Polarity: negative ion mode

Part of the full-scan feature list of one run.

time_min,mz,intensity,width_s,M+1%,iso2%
9.13,317.748,1.6e1,10,-,-
9.15,526.075,2.5e1,6,-,-
9.15,142.887,2.3e1,15,-,-
9.15,218.821,1.8e1,12,-,-
9.15,176.848,1.6e1,12,-,-
9.15,117.919,1.4e1,9,-,-
9.15,112.982,1.1e1,15,-,-
9.15,540.706,1.0e1,11,-,-
9.17,270.855,2.8e1,14,-,-
9.17,104.925,1.1e1,7,-,-
9.18,299.774,2.0e1,11,-,-
9.18,629.960,1.3e1,15,-,-
9.18,237.870,1.3e1,10,-,-
9.20,303.780,2.3e1,18,-,-
9.20,298.787,2.3e1,13,-,-
9.22,236.093,1.9e1,7,-,-
9.22,542.728,1.3e1,8,-,-
9.23,444.705,1.5e1,10,-,-
9.23,201.890,1.4e1,9,-,-
9.23,234.866,1.1e1,5,-,-
9.23,345.857,9.9e0,13,-,-
9.25,364.718,2.5e1,8,-,-
9.27,145.895,2.3e1,38,-,-
9.27,261.815,2.1e1,8,-,-
9.27,390.787,1.4e1,10,-,-
9.27,166.883,1.4e1,5,-,-
9.27,637.589,1.3e1,8,-,-
9.27,454.674,1.1e1,11,-,-
9.28,190.880,2.2e1,7,-,-
9.28,102.961,1.8e1,17,-,-
9.28,219.820,1.2e1,8,-,-
9.30,256.816,2.2e1,16,-,-
9.30,309.767,1.5e1,6,-,-
9.30,180.939,7.1e0,11,-,-
9.32,310.778,2.4e1,21,-,-
9.32,342.849,1.8e1,10,-,-
9.32,250.934,1.7e1,8,-,-
9.34,142.891,2.4e1,24,-,-
9.34,238.862,1.8e1,9,-,-
9.34,117.925,1.2e1,6,-,-
